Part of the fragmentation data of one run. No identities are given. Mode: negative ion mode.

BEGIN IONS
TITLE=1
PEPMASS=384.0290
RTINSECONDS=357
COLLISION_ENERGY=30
180.066 100
270.036 67
202.048 65
248.053 38
211.118 19
112.985 14
281.924 11
181.068 8
129.904 8
85.012 7
82.965 7
77.922 6
END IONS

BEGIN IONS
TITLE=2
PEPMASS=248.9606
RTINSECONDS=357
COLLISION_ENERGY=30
112.985 100
181.070 40
228.989 14
209.860 10
164.042 8
180.066 7
203.052 6
247.080 5
END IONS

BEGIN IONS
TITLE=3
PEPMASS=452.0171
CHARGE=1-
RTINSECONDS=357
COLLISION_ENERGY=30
270.036 100
202.048 87
338.023 55
180.066 43
248.055 37
112.986 32
220.060 14
122.146 12
193.927 12
END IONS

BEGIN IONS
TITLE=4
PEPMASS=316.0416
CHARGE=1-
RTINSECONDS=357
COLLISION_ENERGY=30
180.066 100
248.055 50
202.049 49
209.058 14
220.058 11
112.985 9
163.038 8
83.959 7
66.051 6
160.084 6
105.921 6
END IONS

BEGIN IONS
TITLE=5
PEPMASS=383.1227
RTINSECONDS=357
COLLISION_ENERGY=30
180.066 100
209.048 56
383.122 51
202.048 34
163.039 21
303.354 21
80.912 18
END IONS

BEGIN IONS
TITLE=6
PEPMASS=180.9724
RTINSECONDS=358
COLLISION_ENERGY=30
112.985 100
164.043 45
120.053 29
68.996 14
94.038 13
72.009 11
97.872 9
END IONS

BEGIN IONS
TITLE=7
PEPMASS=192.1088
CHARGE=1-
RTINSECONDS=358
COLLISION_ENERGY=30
124.121 100
124.006 5
77.302 3
76.057 3
END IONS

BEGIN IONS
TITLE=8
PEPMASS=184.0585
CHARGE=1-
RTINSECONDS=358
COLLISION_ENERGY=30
116.071 100
68.884 3
72.947 3
52.986 3
END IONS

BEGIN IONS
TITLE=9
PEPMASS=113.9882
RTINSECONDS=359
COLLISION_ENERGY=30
110.432 100
108.884 88
75.785 86
61.111 81
59.487 72
51.517 72
END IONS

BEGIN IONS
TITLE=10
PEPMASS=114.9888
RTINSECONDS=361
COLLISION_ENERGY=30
51.013 100
52.352 95
83.674 85
58.426 80
END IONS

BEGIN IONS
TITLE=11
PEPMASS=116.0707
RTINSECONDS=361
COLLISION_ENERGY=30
116.071 100
89.015 22
65.014 15
END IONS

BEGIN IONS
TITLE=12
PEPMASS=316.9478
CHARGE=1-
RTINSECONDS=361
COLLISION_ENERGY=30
112.985 100
180.973 5
END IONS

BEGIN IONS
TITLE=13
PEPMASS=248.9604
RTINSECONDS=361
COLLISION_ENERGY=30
112.985 100
181.069 5
END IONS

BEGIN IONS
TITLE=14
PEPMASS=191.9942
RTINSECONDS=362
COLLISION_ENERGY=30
124.007 100
124.121 81
79.958 5
96.032 2
94.928 2
150.915 2
111.963 2
END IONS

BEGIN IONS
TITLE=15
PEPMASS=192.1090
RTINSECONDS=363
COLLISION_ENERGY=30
124.007 100
124.121 51
79.958 4
END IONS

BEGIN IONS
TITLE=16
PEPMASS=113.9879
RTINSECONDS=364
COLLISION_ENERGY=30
69.965 100
107.388 89
72.322 85
62.239 84
61.794 77
91.098 76
END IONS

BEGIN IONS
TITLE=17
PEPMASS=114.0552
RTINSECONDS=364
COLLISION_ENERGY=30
114.055 100
66.463 14
80.530 13
93.325 11
END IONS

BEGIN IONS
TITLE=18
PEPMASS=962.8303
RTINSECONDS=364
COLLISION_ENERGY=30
112.985 100
248.961 45
180.972 25
316.947 20
452.923 10
224.171 9
384.934 8
513.270 8
603.696 8
429.296 7
END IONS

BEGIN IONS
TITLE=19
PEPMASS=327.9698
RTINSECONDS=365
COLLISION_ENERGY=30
124.007 100
191.994 27
208.943 21
112.984 9
309.368 8
54.994 7
76.109 7
END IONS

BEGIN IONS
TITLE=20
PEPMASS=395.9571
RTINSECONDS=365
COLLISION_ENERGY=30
124.007 100
191.994 86
112.985 21
86.068 9
305.164 9
180.987 8
END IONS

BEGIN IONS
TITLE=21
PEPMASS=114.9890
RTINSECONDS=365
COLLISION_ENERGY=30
92.000 100
85.180 96
68.929 95
57.436 93
60.527 80
END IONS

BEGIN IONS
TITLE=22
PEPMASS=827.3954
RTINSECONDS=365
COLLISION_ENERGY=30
112.985 100
248.961 38
316.946 21
180.973 17
303.357 10
384.935 9
182.044 9
452.921 9
520.908 8
245.963 6
97.956 6
395.983 5
763.669 5
439.917 5
END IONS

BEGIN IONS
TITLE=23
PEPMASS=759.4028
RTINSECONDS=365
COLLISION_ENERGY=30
112.985 100
248.960 33
316.948 23
180.973 20
384.935 15
452.921 9
219.059 5
151.972 5
316.984 5
118.069 4
END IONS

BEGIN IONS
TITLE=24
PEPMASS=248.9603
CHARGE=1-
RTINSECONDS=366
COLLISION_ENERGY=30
112.985 100
END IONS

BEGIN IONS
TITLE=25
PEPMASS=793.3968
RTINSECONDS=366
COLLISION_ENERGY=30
112.985 100
248.960 45
316.948 39
180.973 18
384.935 16
452.921 6
520.908 5
182.043 5
386.006 4
248.933 3
778.736 2
543.685 2
342.113 2
END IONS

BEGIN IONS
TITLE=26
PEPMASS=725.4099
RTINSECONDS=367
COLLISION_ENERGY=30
112.985 100
248.961 50
316.948 37
180.973 17
384.935 11
303.367 3
318.020 2
249.962 2
END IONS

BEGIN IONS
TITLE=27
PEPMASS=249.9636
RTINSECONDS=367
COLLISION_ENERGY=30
112.985 100
113.988 92
114.055 25
182.042 25
163.005 14
END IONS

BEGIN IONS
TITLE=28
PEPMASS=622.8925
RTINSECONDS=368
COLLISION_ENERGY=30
303.346 100
112.985 88
265.263 86
55.532 80
187.288 69
75.800 69
62.169 60
END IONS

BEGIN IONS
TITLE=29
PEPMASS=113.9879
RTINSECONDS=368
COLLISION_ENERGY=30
55.192 100
81.881 94
63.407 86
END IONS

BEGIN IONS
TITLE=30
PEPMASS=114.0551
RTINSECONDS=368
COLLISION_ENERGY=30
114.055 100
105.397 9
80.312 9
76.563 8
END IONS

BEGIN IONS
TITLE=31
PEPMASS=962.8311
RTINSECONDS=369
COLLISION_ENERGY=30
112.985 100
248.961 48
316.948 27
180.973 21
452.922 13
303.350 13
588.898 12
384.935 12
520.906 8
526.899 8
396.086 7
250.948 7
END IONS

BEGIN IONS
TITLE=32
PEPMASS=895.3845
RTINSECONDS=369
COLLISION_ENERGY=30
112.985 100
248.960 31
180.973 28
316.948 18
452.924 12
384.935 10
303.366 9
69.996 7
588.896 6
93.022 6
453.998 5
END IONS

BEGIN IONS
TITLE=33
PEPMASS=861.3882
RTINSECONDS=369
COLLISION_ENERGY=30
112.985 100
316.948 43
248.960 41
384.937 23
180.972 19
452.924 11
182.044 7
520.912 6
318.018 4
498.810 3
370.664 3
END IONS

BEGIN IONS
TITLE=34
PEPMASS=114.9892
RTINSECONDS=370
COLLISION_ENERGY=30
79.299 100
52.276 82
71.675 76
76.619 74
62.092 74
END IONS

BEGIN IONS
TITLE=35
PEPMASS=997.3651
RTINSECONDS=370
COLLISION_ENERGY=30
112.985 100
248.960 38
316.948 33
384.936 21
180.972 16
452.922 15
520.908 10
588.896 10
386.006 8
182.042 6
318.019 5
544.302 4
503.863 4
470.459 4
350.694 4
340.172 4
473.245 4
END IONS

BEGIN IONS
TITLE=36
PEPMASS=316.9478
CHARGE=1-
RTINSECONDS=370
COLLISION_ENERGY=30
112.985 100
180.972 7
END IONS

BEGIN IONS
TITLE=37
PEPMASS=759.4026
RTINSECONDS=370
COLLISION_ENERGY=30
112.985 100
248.960 35
316.948 22
180.972 14
208.946 12
384.933 9
452.918 9
208.972 5
END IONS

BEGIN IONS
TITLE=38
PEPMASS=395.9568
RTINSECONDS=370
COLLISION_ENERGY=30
124.007 100
191.994 73
112.985 15
303.341 11
379.327 10
167.897 10
172.054 9
103.979 9
157.074 9
117.019 9
314.665 8
END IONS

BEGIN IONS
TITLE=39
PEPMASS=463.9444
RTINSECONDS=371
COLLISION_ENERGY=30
124.007 100
191.994 77
112.985 23
100.096 14
267.793 13
END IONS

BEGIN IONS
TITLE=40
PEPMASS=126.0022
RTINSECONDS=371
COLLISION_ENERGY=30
81.953 100
126.003 83
END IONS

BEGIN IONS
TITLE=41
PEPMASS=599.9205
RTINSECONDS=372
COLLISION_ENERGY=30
124.007 100
191.994 93
112.985 65
327.970 35
259.983 33
351.937 12
60.016 12
302.255 11
104.028 11
57.902 11
END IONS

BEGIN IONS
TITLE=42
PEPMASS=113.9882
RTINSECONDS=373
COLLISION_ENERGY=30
89.462 100
65.622 93
80.300 93
95.773 92
69.532 91
END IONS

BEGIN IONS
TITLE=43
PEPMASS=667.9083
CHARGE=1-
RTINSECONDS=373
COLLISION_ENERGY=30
124.006 100
191.994 90
112.985 64
327.968 63
248.961 37
259.983 30
395.954 26
233.240 14
394.908 12
END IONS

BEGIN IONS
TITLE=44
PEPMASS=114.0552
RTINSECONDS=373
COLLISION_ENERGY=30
114.055 100
61.617 13
81.071 13
91.533 12
98.472 12
71.205 12
89.426 11
END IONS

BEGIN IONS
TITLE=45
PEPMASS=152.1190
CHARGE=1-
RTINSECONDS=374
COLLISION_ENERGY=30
59.014 100
152.120 8
120.610 5
104.995 5
107.831 5
141.539 5
57.590 4
END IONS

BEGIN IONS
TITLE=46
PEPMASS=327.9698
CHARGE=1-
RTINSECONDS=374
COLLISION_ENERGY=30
124.007 100
191.994 24
279.059 6
97.902 4
58.967 4
53.028 4
END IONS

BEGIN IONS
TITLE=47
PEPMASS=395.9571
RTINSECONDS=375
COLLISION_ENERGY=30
124.007 100
191.994 70
112.985 16
101.870 8
END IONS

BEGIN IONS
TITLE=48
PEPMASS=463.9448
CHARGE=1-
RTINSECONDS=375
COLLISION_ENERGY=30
124.007 100
191.994 74
112.985 26
286.205 16
59.041 15
73.884 13
END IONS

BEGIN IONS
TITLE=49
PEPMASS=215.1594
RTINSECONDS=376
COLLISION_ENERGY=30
152.119 100
194.987 74
59.014 45
166.993 35
212.019 34
146.961 27
END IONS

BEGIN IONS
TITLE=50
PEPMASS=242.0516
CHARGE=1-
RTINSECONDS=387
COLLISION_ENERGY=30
68.014 100
138.913 97
167.995 93
145.037 83
END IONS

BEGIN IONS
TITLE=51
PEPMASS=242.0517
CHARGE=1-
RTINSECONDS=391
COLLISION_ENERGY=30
213.603 100
92.028 93
100.437 84
92.287 83
100.176 82
158.441 80
145.639 77
107.074 73
68.132 70
52.133 68
END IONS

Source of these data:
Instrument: Thermo Q Exactive HF hybrid Orbitrap
Run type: pooled QC
This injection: chromatography: HILIC; XBridge BEH Amide (100 x 2.1mm,2.5um); material: HEK cells
Title: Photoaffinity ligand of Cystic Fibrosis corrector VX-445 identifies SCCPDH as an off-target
